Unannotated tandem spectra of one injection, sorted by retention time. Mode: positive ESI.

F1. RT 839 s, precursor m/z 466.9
| m/z | rel. int. |
|---|---|
| 370.9 | 100 |
| 352.9 | 57 |
| 388.9 | 53 |
| 310.9 | 36 |
| 314.8 | 35 |
| 332.9 | 34 |
| 354.9 | 32 |
| 334.9 | 31 |
| 274.9 | 25 |
| 401.4 | 25 |
| 427.8 | 25 |
| 434.3 | 25 |
| 305.4 | 24 |
| 366.4 | 24 |
| 428.8 | 24 |
| 311.9 | 24 |
| 353.9 | 24 |
| 389.8 | 24 |
| 350.9 | 24 |
| 295.2 | 23 |
| 378.9 | 23 |
| 329.8 | 22 |
| 370.4 | 22 |
| 381.8 | 22 |
| 395.3 | 22 |
| 292.9 | 21 |
| 438.4 | 21 |
| 385.8 | 21 |
| 383.3 | 21 |
| 404.8 | 21 |
| 421.8 | 21 |
| 393.3 | 20 |
| 368.9 | 20 |
| 396.8 | 19 |
| 437.8 | 19 |
| 158.9 | 19 |

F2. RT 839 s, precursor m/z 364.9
| m/z | rel. int. |
|---|---|
| 282.9 | 100 |
| 330.9 | 36 |
| 334.4 | 36 |
| 267.4 | 35 |
| 306.4 | 34 |
| 314.4 | 34 |
| 319.9 | 34 |
| 280.9 | 33 |
| 285.9 | 33 |
| 334.4 | 33 |
| 305.9 | 32 |
| 318.9 | 32 |
| 317.2 | 31 |
| 365.2 | 31 |
| 203.9 | 31 |
| 341.4 | 31 |
| 362.9 | 31 |
| 291.9 | 30 |
| 256.9 | 30 |
| 314.9 | 30 |
| 323.9 | 29 |
| 298.9 | 29 |
| 322.9 | 29 |
| 326.9 | 29 |
| 264.0 | 27 |
| 302.9 | 27 |
| 327.9 | 27 |
| 329.9 | 27 |
| 251.9 | 27 |
| 303.2 | 27 |
| 323.0 | 27 |
| 281.9 | 26 |
| 307.9 | 26 |
| 338.4 | 26 |
| 303.9 | 26 |
| 321.9 | 26 |

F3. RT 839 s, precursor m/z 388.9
| m/z | rel. int. |
|---|---|
| 308.9 | 100 |
| 252.9 | 81 |
| 370.9 | 80 |
| 329.9 | 65 |
| 318.9 | 58 |
| 330.9 | 58 |
| 335.5 | 53 |
| 311.9 | 53 |
| 335.9 | 53 |
| 270.4 | 51 |
| 341.9 | 51 |
| 349.9 | 51 |
| 234.4 | 50 |
| 337.2 | 50 |
| 230.9 | 50 |
| 281.9 | 50 |
| 297.9 | 49 |
| 360.2 | 49 |
| 309.9 | 48 |
| 328.4 | 48 |
| 331.2 | 48 |
| 348.8 | 48 |
| 359.4 | 48 |
| 350.9 | 47 |
| 365.8 | 47 |
| 310.4 | 47 |
| 117.1 | 46 |
| 343.5 | 46 |
| 336.3 | 45 |
| 149.0 | 44 |
| 233.0 | 44 |
| 353.4 | 44 |
| 223.0 | 43 |
| 304.3 | 43 |
| 311.9 | 43 |
| 299.9 | 42 |

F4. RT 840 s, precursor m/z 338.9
| m/z | rel. int. |
|---|---|
| 321.9 | 100 |
| 260.9 | 92 |
| 302.9 | 88 |
| 314.9 | 81 |
| 299.9 | 80 |
| 262.9 | 75 |
| 292.9 | 75 |
| 313.2 | 73 |
| 315.9 | 65 |
| 300.9 | 56 |
| 293.5 | 55 |
| 244.3 | 54 |
| 269.0 | 52 |
| 281.4 | 51 |
| 291.9 | 51 |
| 314.9 | 49 |
| 242.9 | 48 |
| 290.9 | 48 |
| 316.9 | 48 |
| 293.9 | 48 |
| 226.9 | 47 |
| 281.9 | 47 |
| 276.9 | 46 |
| 337.2 | 46 |
| 329.9 | 45 |
| 254.9 | 45 |
| 303.9 | 44 |
| 315.9 | 44 |
| 332.2 | 43 |
| 337.1 | 43 |
| 269.9 | 42 |
| 301.9 | 42 |
| 141.0 | 42 |
| 245.9 | 42 |
| 254.9 | 42 |
| 294.9 | 42 |

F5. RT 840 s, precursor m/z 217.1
| m/z | rel. int. |
|---|---|
| 177.0 | 100 |
| 200.0 | 80 |
| 175.0 | 77 |
| 164.9 | 56 |
| 98.0 | 53 |
| 162.0 | 50 |
| 169.9 | 50 |
| 171.0 | 49 |
| 151.4 | 48 |
| 200.9 | 46 |
| 183.0 | 45 |
| 201.5 | 45 |
| 181.5 | 45 |
| 114.0 | 44 |
| 156.4 | 44 |
| 179.0 | 44 |
| 171.9 | 43 |
| 192.5 | 43 |
| 203.9 | 43 |
| 134.9 | 42 |
| 144.9 | 42 |
| 129.0 | 42 |
| 148.0 | 42 |
| 190.4 | 42 |
| 139.0 | 41 |
| 172.0 | 40 |
| 101.0 | 39 |
| 154.9 | 39 |
| 155.0 | 39 |
| 190.0 | 39 |
| 116.9 | 39 |
| 117.9 | 39 |
| 136.9 | 37 |
| 157.0 | 37 |
| 178.0 | 37 |
| 198.0 | 37 |

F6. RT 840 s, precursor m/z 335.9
| m/z | rel. int. |
|---|---|
| 276.9 | 100 |
| 158.9 | 65 |
| 258.9 | 54 |
| 294.9 | 54 |
| 312.9 | 53 |
| 278.9 | 48 |
| 224.9 | 46 |
| 296.9 | 43 |
| 269.9 | 42 |
| 305.9 | 42 |
| 236.9 | 41 |
| 274.9 | 40 |
| 254.9 | 39 |
| 197.4 | 38 |
| 312.9 | 38 |
| 245.9 | 38 |
| 183.9 | 37 |
| 222.9 | 37 |
| 250.4 | 37 |
| 299.9 | 37 |
| 280.2 | 36 |
| 291.9 | 36 |
| 220.9 | 35 |
| 271.9 | 35 |
| 275.9 | 35 |
| 242.8 | 34 |
| 114.9 | 34 |
| 170.4 | 34 |
| 263.9 | 34 |
| 258.0 | 32 |
| 220.8 | 32 |
| 270.4 | 32 |
| 294.8 | 31 |
| 274.9 | 29 |
| 123.0 | 29 |
| 221.4 | 29 |

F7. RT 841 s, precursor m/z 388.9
| m/z | rel. int. |
|---|---|
| 312.9 | 100 |
| 294.9 | 83 |
| 300.9 | 81 |
| 275.9 | 65 |
| 325.2 | 63 |
| 322.0 | 61 |
| 359.8 | 61 |
| 313.9 | 60 |
| 373.9 | 59 |
| 215.0 | 58 |
| 342.4 | 58 |
| 370.9 | 58 |
| 212.9 | 56 |
| 358.9 | 56 |
| 295.2 | 53 |
| 249.0 | 52 |
| 171.0 | 52 |
| 329.9 | 52 |
| 335.4 | 51 |
| 328.2 | 50 |
| 346.8 | 50 |
| 299.9 | 49 |
| 303.9 | 48 |
| 321.9 | 48 |
| 266.9 | 48 |
| 267.9 | 48 |
| 262.2 | 47 |
| 263.9 | 47 |
| 298.0 | 47 |
| 285.9 | 46 |
| 311.9 | 46 |
| 353.8 | 46 |
| 246.9 | 45 |
| 310.9 | 44 |
| 323.2 | 44 |
| 171.0 | 44 |

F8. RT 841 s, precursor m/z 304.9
| m/z | rel. int. |
|---|---|
| 263.9 | 100 |
| 237.9 | 99 |
| 209.9 | 57 |
| 281.9 | 54 |
| 228.9 | 50 |
| 238.9 | 44 |
| 244.9 | 43 |
| 240.9 | 42 |
| 290.9 | 41 |
| 251.9 | 41 |
| 227.9 | 40 |
| 248.9 | 40 |
| 267.9 | 39 |
| 245.9 | 38 |
| 281.0 | 37 |
| 161.0 | 37 |
| 202.0 | 36 |
| 230.9 | 34 |
| 243.9 | 34 |
| 302.3 | 34 |
| 134.9 | 34 |
| 210.9 | 33 |
| 221.9 | 33 |
| 129.0 | 32 |
| 222.9 | 32 |
| 261.1 | 32 |
| 266.4 | 32 |
| 180.9 | 32 |
| 207.4 | 31 |
| 218.9 | 31 |
| 287.8 | 31 |
| 177.9 | 31 |
| 245.0 | 31 |
| 260.9 | 31 |
| 217.9 | 30 |
| 258.9 | 30 |

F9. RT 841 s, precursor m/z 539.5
| m/z | rel. int. |
|---|---|
| 498.5 | 100 |
| 507.5 | 87 |
| 480.5 | 57 |
| 451.5 | 45 |
| 510.0 | 30 |
| 442.5 | 24 |
| 489.6 | 23 |
| 489.5 | 23 |
| 443.0 | 23 |
| 508.0 | 23 |
| 387.0 | 22 |
| 508.5 | 21 |
| 421.2 | 20 |
| 461.9 | 20 |
| 377.5 | 20 |
| 111.1 | 19 |
| 467.9 | 19 |
| 426.2 | 19 |
| 492.8 | 19 |
| 488.8 | 18 |
| 395.3 | 18 |
| 457.8 | 17 |
| 511.1 | 17 |
| 410.8 | 17 |
| 460.9 | 17 |
| 501.5 | 17 |
| 433.5 | 17 |
| 498.3 | 17 |
| 404.5 | 16 |
| 424.5 | 16 |
| 411.9 | 16 |
| 478.9 | 16 |
| 345.0 | 15 |
| 506.9 | 15 |
| 514.8 | 15 |
| 519.0 | 15 |

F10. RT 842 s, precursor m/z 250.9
| m/z | rel. int. |
|---|---|
| 191.9 | 100 |
| 202.9 | 74 |
| 232.9 | 64 |
| 216.9 | 61 |
| 187.9 | 60 |
| 212.9 | 57 |
| 167.9 | 56 |
| 186.9 | 47 |
| 192.9 | 45 |
| 213.0 | 43 |
| 209.9 | 42 |
| 228.0 | 39 |
| 211.9 | 38 |
| 229.0 | 38 |
| 199.4 | 38 |
| 202.9 | 38 |
| 229.9 | 37 |
| 182.9 | 36 |
| 183.4 | 35 |
| 146.0 | 35 |
| 162.9 | 35 |
| 211.9 | 35 |
| 188.9 | 34 |
| 189.0 | 34 |
| 157.0 | 34 |
| 164.0 | 34 |
| 210.0 | 34 |
| 208.9 | 33 |
| 215.9 | 33 |
| 149.9 | 32 |
| 232.4 | 32 |
| 237.9 | 32 |
| 201.9 | 31 |
| 153.0 | 31 |
| 162.0 | 30 |
| 134.9 | 30 |

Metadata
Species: Homo sapiens
Instrument: maXis
Preparation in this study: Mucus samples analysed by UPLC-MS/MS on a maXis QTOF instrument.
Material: sinus mucus
Title: CF sinusitis samples
Accession: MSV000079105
